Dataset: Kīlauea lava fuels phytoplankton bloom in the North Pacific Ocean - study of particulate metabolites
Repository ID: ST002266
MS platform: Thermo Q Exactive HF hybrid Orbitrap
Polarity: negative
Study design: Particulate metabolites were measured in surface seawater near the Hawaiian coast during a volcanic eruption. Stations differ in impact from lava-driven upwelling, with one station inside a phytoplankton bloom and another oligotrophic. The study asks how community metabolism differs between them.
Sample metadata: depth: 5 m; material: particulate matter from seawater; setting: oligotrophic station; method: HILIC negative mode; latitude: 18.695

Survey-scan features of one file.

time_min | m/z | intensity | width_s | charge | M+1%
4.09 | 112.9982 | 9.1e4 | 27 | - | -
4.10 | 60.9796 | 1.3e5 | 15 | - | -
4.10 | 474.2869 | 6.5e4 | 8 | - | -
4.12 | 136.8908 | 6.4e4 | 8 | - | -
4.14 | 265.1484 | 1.0e5 | 81 | - | -
4.14 | 137.0266 | 8.0e4 | 29 | - | -
4.15 | 112.9705 | 8.5e4 | 8 | - | -
4.15 | 129.0911 | 5.8e4 | 8 | - | -
4.17 | 117.0184 | 7.7e4 | 19 | - | -
4.18 | 84.9500 | 2.6e5 | 10 | - | -
4.18 | 214.0812 | 2.2e5 | 12 | - | -
4.20 | 118.9259 | 8.0e4 | 31 | - | -
4.21 | 186.0065 | 3.7e5 | 24 | - | -
4.21 | 246.0575 | 9.2e4 | 20 | - | -
4.23 | 211.2825 | 5.2e4 | 10 | - | -
4.25 | 61.0090 | 9.1e4 | 15 | - | -
4.25 | 206.0465 | 9.0e4 | 26 | - | -
4.25 | 226.1085 | 5.3e4 | 6 | - | -
4.29 | 227.7675 | 1.3e5 | 18 | - | -
4.31 | 72.9919 | 8.2e4 | 10 | - | -
4.31 | 124.9904 | 6.9e4 | 5 | - | -
4.32 | 417.1161 | 5.5e4 | 8 | - | -
4.36 | 96.9686 | 8.9e4 | 46 | - | -
4.36 | 281.2490 | 7.8e4 | 31 | - | -
4.36 | 239.1130 | 6.5e4 | 21 | - | -
4.37 | 60.8702 | 3.2e5 | 10 | - | -
4.37 | 60.9570 | 1.5e5 | 12 | - | -
4.37 | 206.1630 | 6.3e4 | 9 | - | -
4.39 | 89.0232 | 1.0e5 | 157 | - | -
4.40 | 325.1848 | 7.8e4 | 22 | - | -
4.40 | 94.0287 | 7.2e4 | 8 | - | -
4.42 | 140.0095 | 1.3e5 | 12 | - | -
4.42 | 152.0379 | 1.2e5 | 18 | - | -
4.42 | 137.0266 | 9.8e4 | 32 | - | -
4.42 | 311.1694 | 7.9e4 | 12 | - | -
4.42 | 217.1192 | 5.5e4 | 7 | - | -
4.45 | 156.9958 | 8.4e4 | 28 | - | -
4.45 | 98.0236 | 8.3e4 | 14 | - | -
4.45 | 117.0183 | 7.7e4 | 9 | - | -
4.45 | 168.0592 | 7.1e4 | 14 | - | -
4.45 | 171.0656 | 6.5e4 | 11 | - | -
4.45 | 129.0911 | 5.2e4 | 12 | - | -
4.46 | 105.9349 | 1.0e5 | 24 | - | -
4.46 | 238.1088 | 8.7e4 | 13 | - | -
4.46 | 281.2489 | 6.8e4 | 10 | - | -
4.48 | 174.9541 | 1.8e5 | 10 | - | -
4.48 | 125.8990 | 1.8e5 | 20 | - | -
4.48 | 109.0397 | 1.3e5 | 10 | - | -
4.48 | 185.0120 | 8.1e4 | 18 | - | -
4.50 | 203.8687 | 1.6e5 | 11 | - | -
4.50 | 60.9667 | 1.5e5 | 22 | - | -
4.50 | 214.8325 | 1.2e5 | 16 | - | -
4.50 | 212.8345 | 1.1e5 | 24 | - | -
4.51 | 61.0170 | 1.3e5 | 13 | - | -
4.51 | 205.8670 | 1.2e5 | 22 | - | -
4.51 | 106.9798 | 7.8e4 | 20 | - | -
4.51 | 124.9904 | 7.7e4 | 14 | - | -
4.53 | 60.9565 | 1.9e5 | 13 | - | -
4.53 | 87.0076 | 9.7e4 | 31 | - | -
4.54 | 123.9011 | 3.6e5 | 25 | - | -
4.54 | 426.8393 | 1.7e5 | 18 | - | -
4.54 | 60.9742 | 1.4e5 | 14 | - | -
4.54 | 61.0096 | 1.1e5 | 24 | - | -
4.56 | 346.8723 | 2.5e5 | 21 | - | -
4.56 | 134.8643 | 7.8e4 | 34 | - | -
4.57 | 61.0359 | 1.7e5 | 20 | - | -
4.57 | 428.8374 | 1.5e5 | 29 | - | -
4.57 | 562.8749 | 1.4e5 | 37 | - | -
4.57 | 307.0518 | 8.6e4 | 13 | - | -
4.59 | 473.2833 | 1.2e5 | 153 | - | -
4.60 | 93.0334 | 3.3e5 | 30 | - | -
4.60 | 92.0494 | 2.6e5 | 37 | - | -
4.60 | 61.0270 | 2.2e5 | 46 | - | -
4.60 | 132.8669 | 1.7e5 | 27 | - | -
4.60 | 115.0390 | 1.2e5 | 34 | - | -
4.60 | 227.7681 | 1.0e5 | 13 | - | -
4.60 | 430.8354 | 7.2e4 | 11 | - | -
4.62 | 141.0006 | 2.2e5 | 37 | - | -
4.62 | 246.0576 | 8.7e4 | 23 | - | -
4.64 | 348.8700 | 1.4e5 | 29 | - | -
4.64 | 196.9032 | 6.7e4 | 20 | - | -
4.65 | 560.8765 | 3.6e5 | 34 | - | -
4.67 | 107.0352 | 2.7e5 | 6 | - | -
4.67 | 91.0290 | 1.6e5 | 7 | - | -
4.67 | 156.9957 | 7.7e4 | 5 | - | -
4.67 | 211.0626 | 6.9e4 | 12 | - | -
4.68 | 98.0236 | 1.0e5 | 27 | - | -
4.70 | 60.9475 | 1.9e5 | 27 | - | -
4.70 | 169.8334 | 1.4e5 | 26 | - | -
4.70 | 167.8360 | 9.7e4 | 33 | - | -
4.70 | 94.0287 | 7.5e4 | 17 | - | -
4.71 | 137.9396 | 1.0e5 | 35 | - | -
4.73 | 214.0802 | 3.3e5 | 39 | - | -
4.76 | 232.9247 | 3.2e5 | 123 | - | -
4.76 | 74.9896 | 2.1e5 | 13 | - | -
4.76 | 213.0121 | 1.2e5 | 31 | - | -
4.76 | 61.0094 | 1.1e5 | 33 | - | -
4.76 | 211.2822 | 9.5e4 | 25 | - | -
4.77 | 286.9124 | 1.5e5 | 28 | - | -
4.77 | 61.0031 | 1.3e5 | 10 | - | -
4.77 | 194.0756 | 1.3e5 | 41 | - | -
4.77 | 61.0060 | 1.0e5 | 20 | - | -
4.77 | 212.8719 | 8.4e4 | 30 | - | -
4.77 | 87.0076 | 6.4e4 | 11 | - | -
4.79 | 112.9982 | 8.8e4 | 42 | - | -
4.84 | 118.9259 | 8.1e4 | 10 | - | -
4.84 | 233.9244 | 7.5e4 | 10 | - | -
4.85 | 173.9569 | 2.2e5 | 62 | - | -
4.85 | 109.0397 | 1.7e5 | 5 | - | -
4.85 | 310.9025 | 1.5e5 | 50 | - | -
4.85 | 411.0904 | 1.4e5 | 18 | - | -
4.85 | 82.0399 | 1.2e5 | 6 | - | -
4.85 | 311.1693 | 9.4e4 | 56 | - | -
4.85 | 357.0620 | 8.3e4 | 16 | - | -
4.85 | 136.9359 | 7.0e4 | 8 | - | -
4.87 | 73.0283 | 2.5e5 | 28 | - | -
4.87 | 192.9110 | 1.0e5 | 55 | - | -
4.87 | 206.0465 | 9.0e4 | 15 | - | -
4.87 | 60.9749 | 8.9e4 | 13 | - | -
4.87 | 238.1088 | 8.1e4 | 21 | - | -
4.87 | 252.8843 | 4.7e4 | 7 | - | -
4.88 | 61.0169 | 1.5e5 | 10 | - | -
4.90 | 124.9905 | 8.3e4 | 14 | - | -
4.91 | 194.9396 | 1.2e5 | 32 | - | -
4.91 | 137.0266 | 7.3e4 | 16 | - | -
4.91 | 196.9031 | 5.0e4 | 14 | - | -
4.93 | 185.0031 | 7.1e4 | 9 | - | -
4.93 | 156.9957 | 6.8e4 | 11 | - | -
4.95 | 292.8919 | 2.3e5 | 32 | - | -
4.95 | 283.6297 | 8.4e4 | 101 | - | -
4.95 | 101.0232 | 6.5e4 | 15 | - | -
4.96 | 60.9669 | 1.2e5 | 18 | - | -
4.96 | 61.0364 | 8.0e4 | 9 | - | -
4.96 | 212.9375 | 7.4e4 | 47 | - | -
4.98 | 224.8034 | 2.3e5 | 13 | - | -
4.98 | 61.0270 | 1.9e5 | 26 | - | -
4.98 | 226.8010 | 1.7e5 | 13 | - | -
4.98 | 366.0358 | 1.3e5 | 28 | - | -
4.98 | 76.9902 | 7.0e4 | 10 | - | -
4.99 | 61.0053 | 1.1e5 | 7 | - | -
4.99 | 268.0715 | 9.2e4 | 82 | - | -
5.01 | 60.9793 | 1.1e5 | 18 | - | -
5.01 | 129.0911 | 1.0e5 | 13 | - | -
5.01 | 60.9785 | 1.0e5 | 6 | - | -
5.04 | 438.8079 | 2.5e5 | 10 | - | -
5.04 | 217.8358 | 2.2e5 | 9 | - | -
5.04 | 226.8301 | 1.6e5 | 7 | - | -
5.04 | 440.8063 | 1.2e5 | 10 | - | -
5.04 | 445.6426 | 8.3e4 | 7 | - | -
5.06 | 300.8706 | 2.8e5 | 8 | - | -
5.06 | 443.6444 | 1.9e5 | 7 | - | -
5.06 | 188.9049 | 1.5e5 | 9 | - | -
5.06 | 227.7649 | 1.3e5 | 26 | - | -
5.07 | 378.8483 | 1.3e5 | 9 | - | -
5.07 | 362.7148 | 8.8e4 | 6 | - | -
5.07 | 61.9979 | 8.7e4 | 7 | - | -
5.07 | 239.1131 | 7.9e4 | 35 | - | -
5.09 | 211.8825 | 1.1e5 | 5 | - | -
5.09 | 60.9747 | 8.9e4 | 14 | - | -
5.10 | 60.9737 | 1.0e5 | 34 | - | -
5.12 | 79.9562 | 7.4e4 | 14 | - | -
5.12 | 281.2487 | 6.1e4 | 7 | - | -
5.15 | 338.9100 | 9.5e4 | 22 | - | -
5.15 | 98.0236 | 6.8e4 | 9 | - | -
5.18 | 61.0359 | 1.5e5 | 19 | - | -
5.18 | 227.7663 | 1.3e5 | 44 | - | -
5.18 | 132.8669 | 9.2e4 | 26 | - | -
5.18 | 117.0183 | 5.1e4 | 7 | - | -
5.21 | 273.0766 | 2.2e5 | 13 | - | -
5.21 | 61.0270 | 2.0e5 | 22 | - | -
5.21 | 211.9463 | 9.3e4 | 5 | - | -
5.23 | 63.9914 | 1.8e5 | 17 | - | -
5.23 | 348.8702 | 8.0e4 | 7 | - | -
5.26 | 313.9316 | 2.2e5 | 17 | - | -
5.27 | 60.9571 | 1.6e5 | 14 | - | -
5.32 | 61.9982 | 7.9e4 | 4 | - | -
5.32 | 428.8375 | 7.0e4 | 13 | - | -
5.34 | 135.9442 | 2.2e5 | 303 | - | -
5.35 | 325.1848 | 7.9e4 | 17 | - | -
5.38 | 152.0379 | 1.3e5 | 15 | - | -
5.38 | 63.9995 | 7.9e4 | 7 | - | -
5.38 | 117.0911 | 5.0e4 | 4 | - | -
5.40 | 134.0462 | 1.2e5 | 19 | - | -
5.40 | 136.9358 | 8.7e4 | 9 | - | -
5.40 | 137.0267 | 8.3e4 | 18 | - | -
5.41 | 238.1088 | 8.1e4 | 13 | - | -
5.43 | 61.0015 | 3.6e5 | 7 | - | -
5.43 | 214.0806 | 2.8e5 | 32 | - | -
5.43 | 238.1279 | 2.7e5 | 89 | - | -
5.43 | 72.9919 | 1.1e5 | 47 | - | -
5.43 | 98.0236 | 7.4e4 | 7 | - | -
5.45 | 239.1130 | 6.7e4 | 36 | - | -
5.45 | 134.8642 | 6.0e4 | 5 | - | -
5.48 | 107.0352 | 2.9e5 | 11 | - | -
5.48 | 92.0242 | 9.1e4 | 9 | - | -
5.48 | 246.0575 | 8.2e4 | 9 | - | -
5.48 | 121.0508 | 7.4e4 | 7 | - | -
5.48 | 120.0556 | 7.4e4 | 12 | - | -
5.49 | 265.1482 | 1.1e5 | 21 | - | -
5.49 | 391.1801 | 7.5e4 | 14 | - | -
5.49 | 118.9259 | 6.1e4 | 9 | - | -
5.51 | 196.0646 | 6.7e4 | 9 | - | -
5.52 | 254.8822 | 6.7e4 | 7 | - | -
5.54 | 99.9246 | 1.0e5 | 24 | - | -
5.55 | 281.2488 | 6.1e4 | 11 | - | -
5.55 | 212.1330 | 5.1e4 | 10 | - | -
5.57 | 135.0967 | 2.7e5 | 29 | - | -
5.57 | 220.9979 | 1.5e5 | 26 | - | -
5.59 | 178.0805 | 1.8e5 | 16 | - | -
5.60 | 390.1758 | 2.1e5 | 28 | - | -
5.60 | 137.0266 | 5.5e4 | 7 | - | -
5.62 | 180.0898 | 2.1e5 | 18 | - | -
5.62 | 192.9110 | 7.7e4 | 7 | - | -
5.63 | 172.0067 | 3.2e5 | 15 | - | -
5.63 | 338.9098 | 1.1e5 | 8 | - | -
5.63 | 246.0576 | 5.7e4 | 6 | - | -
5.65 | 60.9788 | 1.0e5 | 10 | - | -
5.66 | 61.1145 | 3.5e5 | 8 | - | -
5.66 | 60.8696 | 3.3e5 | 8 | - | -
5.66 | 199.1699 | 8.8e4 | 6 | - | -
5.66 | 260.1293 | 8.1e4 | 8 | - | -
5.69 | 222.9697 | 6.1e4 | 14 | - | -
5.71 | 60.9794 | 9.4e4 | 17 | - | -
5.71 | 212.9375 | 8.5e4 | 44 | - | -
5.73 | 101.0233 | 6.5e4 | 6 | - | -
5.73 | 293.8912 | 5.6e4 | 7 | - | -
5.74 | 213.0739 | 2.8e5 | 7 | - | -
5.74 | 61.0270 | 1.9e5 | 13 | - | -
5.74 | 79.9562 | 1.0e5 | 29 | - | -
5.76 | 126.9041 | 7.0e4 | 6 | - | -
5.79 | 60.9738 | 1.1e5 | 33 | - | -
5.79 | 199.1698 | 1.0e5 | 25 | - | -
5.80 | 60.8699 | 3.2e5 | 14 | - | -
5.80 | 279.0392 | 1.0e5 | 26 | - | -
5.80 | 129.0911 | 7.0e4 | 10 | - | -
5.80 | 165.0186 | 6.6e4 | 12 | - | -
5.82 | 193.0662 | 1.0e5 | 41 | - | -
5.82 | 243.0624 | 5.6e4 | 9 | - | -
5.84 | 111.0189 | 2.5e5 | 32 | - | -
5.84 | 246.0575 | 6.9e4 | 8 | - | -
5.85 | 128.0343 | 7.8e4 | 13 | - | -
5.87 | 61.1145 | 3.5e5 | 11 | - | -
5.87 | 426.8389 | 9.5e4 | 32 | - | -
5.87 | 206.0462 | 6.0e4 | 7 | - | -
5.88 | 310.9025 | 1.7e5 | 77 | - | -
5.88 | 164.0710 | 1.4e5 | 20 | - | -
5.88 | 311.1693 | 9.2e4 | 18 | - | -
5.88 | 238.1087 | 9.1e4 | 11 | - | -
5.88 | 137.0266 | 8.5e4 | 58 | - | -
5.88 | 386.1824 | 8.0e4 | 8 | - | -
5.88 | 156.9957 | 7.6e4 | 38 | - | -
5.88 | 233.9242 | 7.4e4 | 18 | - | -
5.90 | 106.0400 | 3.5e5 | 4 | - | -
5.90 | 293.8915 | 6.8e4 | 13 | - | -
5.91 | 239.1401 | 3.2e5 | 153 | - | -
5.91 | 195.9054 | 2.2e5 | 84 | - | -
5.91 | 61.0169 | 1.2e5 | 10 | - | -
5.91 | 171.1383 | 1.2e5 | 100 | - | -
5.91 | 325.1848 | 9.4e4 | 63 | - | -
5.91 | 212.8717 | 7.3e4 | 9 | - | -
5.91 | 98.0236 | 6.2e4 | 13 | - | -
5.91 | 140.0708 | 5.4e4 | 9 | - | -
5.93 | 60.9668 | 1.5e5 | 22 | - | -
5.93 | 136.9359 | 8.6e4 | 25 | - | -
5.93 | 149.0760 | 7.8e4 | 22 | - | -
5.94 | 192.9109 | 1.0e5 | 7 | - | -
5.96 | 60.9567 | 2.0e5 | 34 | - | -
5.96 | 286.9123 | 1.7e5 | 70 | - | -
5.96 | 112.9981 | 8.7e4 | 14 | - | -
5.96 | 281.2491 | 8.4e4 | 24 | - | -
5.96 | 338.9100 | 8.2e4 | 13 | - | -
5.96 | 196.9031 | 5.8e4 | 21 | - | -
5.98 | 91.0290 | 1.3e5 | 22 | - | -
5.98 | 473.2833 | 1.2e5 | 25 | - | -
5.98 | 172.1212 | 8.1e4 | 20 | - | -
5.98 | 239.1129 | 7.9e4 | 14 | - | -
5.99 | 292.8918 | 2.4e5 | 79 | - | -
5.99 | 60.9739 | 1.2e5 | 28 | - | -
5.99 | 61.0097 | 1.1e5 | 48 | - | -
5.99 | 164.0346 | 1.1e5 | 63 | - | -
5.99 | 288.9093 | 8.3e4 | 25 | - | -
6.01 | 61.0021 | 2.7e5 | 14 | - | -
6.02 | 280.2650 | 1.2e5 | 20 | - | -
6.02 | 76.9902 | 7.3e4 | 6 | - | -
6.05 | 61.0267 | 1.5e5 | 13 | - | -
6.05 | 129.0912 | 5.9e4 | 11 | - | -
6.07 | 154.0865 | 1.6e5 | 108 | - | -
6.07 | 226.1085 | 7.3e4 | 11 | - | -
6.09 | 132.8669 | 7.8e4 | 18 | - | -
6.12 | 214.0798 | 2.6e5 | 26 | - | -
6.12 | 346.9239 | 1.7e5 | 33 | - | -
6.13 | 95.9831 | 2.3e5 | 31 | - | -
6.15 | 61.1146 | 3.5e5 | 10 | - | -
6.15 | 227.7625 | 1.3e5 | 63 | - | -
6.16 | 170.0817 | 5.8e4 | 17 | - | -
6.18 | 268.9464 | 3.0e5 | 30 | - | -
6.18 | 61.0270 | 2.0e5 | 27 | - | -
6.18 | 426.8394 | 7.6e4 | 8 | - | -
6.20 | 79.9562 | 3.5e5 | 35 | - | -
6.21 | 313.9314 | 8.4e4 | 49 | - | -
6.21 | 101.0233 | 7.7e4 | 13 | - | -
6.24 | 214.0804 | 3.0e5 | 36 | - | -
6.24 | 192.9109 | 8.7e4 | 17 | - | -
6.27 | 254.8822 | 7.0e4 | 17 | - | -
6.27 | 116.9490 | 6.2e4 | 9 | - | -
6.30 | 280.2649 | 9.1e4 | 40 | - | -
6.32 | 61.0091 | 1.5e5 | 21 | - | -
6.32 | 246.0574 | 7.2e4 | 5 | - | -
6.34 | 109.0396 | 1.9e5 | 10 | - | -
6.34 | 60.9744 | 1.1e5 | 8 | - | -
6.34 | 92.0242 | 8.0e4 | 7 | - | -
6.34 | 233.9243 | 7.0e4 | 17 | - | -
6.38 | 338.9099 | 6.3e4 | 5 | - | -
6.40 | 140.9647 | 5.7e4 | 10 | - | -
6.41 | 60.9567 | 1.7e5 | 14 | - | -
6.41 | 311.1692 | 1.1e5 | 33 | - | -
6.41 | 72.9919 | 8.6e4 | 25 | - | -
6.43 | 473.2833 | 8.8e4 | 21 | - | -
6.43 | 136.9359 | 7.8e4 | 24 | - | -
6.44 | 411.0903 | 1.8e5 | 93 | - | -
6.44 | 306.0691 | 1.3e5 | 30 | - | -
6.44 | 288.9094 | 7.4e4 | 23 | - | -
6.44 | 239.1130 | 6.5e4 | 18 | - | -
6.46 | 115.0389 | 6.7e4 | 5 | - | -
6.46 | 212.8719 | 5.8e4 | 8 | - | -
6.49 | 61.0046 | 1.1e5 | 13 | - | -
6.49 | 206.0463 | 6.7e4 | 10 | - | -
6.51 | 192.9109 | 1.2e5 | 20 | - | -
6.51 | 196.9030 | 8.7e4 | 14 | - | -
6.52 | 60.9748 | 8.8e4 | 7 | - | -
6.52 | 226.1085 | 6.6e4 | 12 | - | -
6.54 | 265.1483 | 1.1e5 | 69 | - | -
6.54 | 61.0169 | 8.9e4 | 10 | - | -
6.54 | 233.9242 | 6.0e4 | 6 | - | -
6.55 | 61.0367 | 7.9e4 | 16 | - | -
6.57 | 252.8845 | 6.3e4 | 8 | - | -
6.58 | 84.0079 | 1.1e5 | 71 | - | -
6.58 | 313.9313 | 7.8e4 | 18 | - | -
6.58 | 96.9687 | 7.2e4 | 9 | - | -
6.60 | 132.8671 | 5.4e4 | 7 | - | -
6.62 | 239.1130 | 5.7e4 | 11 | - | -
6.63 | 101.0232 | 7.4e4 | 20 | - | -
6.65 | 87.0440 | 3.5e5 | 126 | - | -
6.65 | 135.0304 | 2.8e5 | 22 | - | -
6.66 | 61.0270 | 2.1e5 | 40 | - | -
6.66 | 60.9737 | 1.1e5 | 24 | - | -
6.66 | 226.0832 | 9.3e4 | 15 | - | -
6.68 | 156.0659 | 7.6e4 | 9 | - | -
6.68 | 338.9101 | 6.8e4 | 17 | - | -
6.69 | 325.1848 | 9.3e4 | 26 | - | -
6.71 | 60.8696 | 3.5e5 | 5 | - | -
6.71 | 61.0093 | 8.5e4 | 21 | - | -
6.71 | 118.9258 | 5.7e4 | 6 | - | -
6.72 | 134.8937 | 7.7e4 | 29 | - | -
6.74 | 169.0169 | 8.4e4 | 16 | - | -
6.77 | 95.9750 | 5.3e4 | 15 | - | -
6.78 | 98.0236 | 7.9e4 | 15 | - | -
6.80 | 96.9687 | 5.0e4 | 6 | - | -
6.81 | 311.1693 | 9.3e4 | 40 | - | -
6.81 | 187.0607 | 5.2e4 | 8 | - | -
6.83 | 169.0976 | 2.9e5 | 123 | - | -
6.83 | 212.9376 | 1.3e5 | 21 | - | -
6.83 | 227.7663 | 1.2e5 | 41 | - | -
6.85 | 426.8390 | 5.6e4 | 9 | - | -
6.88 | 61.0367 | 8.1e4 | 9 | - | -
6.88 | 157.0500 | 6.4e4 | 7 | - | -
6.89 | 283.1305 | 1.2e5 | 20 | - | -
6.89 | 473.2832 | 1.0e5 | 40 | - | -
6.89 | 239.1129 | 5.5e4 | 10 | - | -
6.91 | 227.7630 | 1.0e5 | 5 | - | -
6.91 | 129.0911 | 6.2e4 | 8 | - | -
6.92 | 98.0236 | 7.7e4 | 10 | - | -
6.94 | 152.0015 | 1.1e5 | 27 | - | -
6.94 | 156.9957 | 6.8e4 | 6 | - | -
6.95 | 103.0389 | 1.6e5 | 29 | - | -
6.95 | 60.9735 | 9.9e4 | 13 | - | -
6.97 | 112.9981 | 7.8e4 | 7 | - | -
6.97 | 116.9490 | 7.2e4 | 9 | - | -
6.97 | 148.1124 | 5.1e4 | 13 | - | -
6.98 | 135.0289 | 6.4e4 | 7 | - | -
7.00 | 377.1426 | 8.0e4 | 8 | - | -
7.00 | 136.9573 | 5.9e4 | 14 | - | -
7.01 | 428.8373 | 8.6e4 | 24 | - | -
7.01 | 61.0091 | 8.5e4 | 19 | - | -
7.01 | 101.0233 | 8.0e4 | 20 | - | -
7.01 | 238.1086 | 6.9e4 | 13 | - | -
7.01 | 169.0169 | 6.7e4 | 13 | - | -
7.03 | 107.0352 | 3.7e5 | 9 | - | -
7.03 | 109.0396 | 2.6e5 | 7 | - | -
7.03 | 132.0557 | 2.2e5 | 4 | - | -
7.03 | 91.0290 | 1.9e5 | 5 | - | -
7.03 | 92.0242 | 1.0e5 | 12 | - | -
7.03 | 128.0343 | 7.9e4 | 17 | - | -
7.03 | 130.0400 | 7.5e4 | 10 | - | -
7.03 | 110.0349 | 5.8e4 | 9 | - | -
7.05 | 130.0863 | 2.5e5 | 13 | - | -
7.06 | 99.9246 | 1.3e5 | 11 | - | -
7.06 | 117.0397 | 7.3e4 | 9 | - | -
7.08 | 121.0508 | 7.9e4 | 8 | - | -
7.08 | 293.8913 | 6.2e4 | 10 | - | -
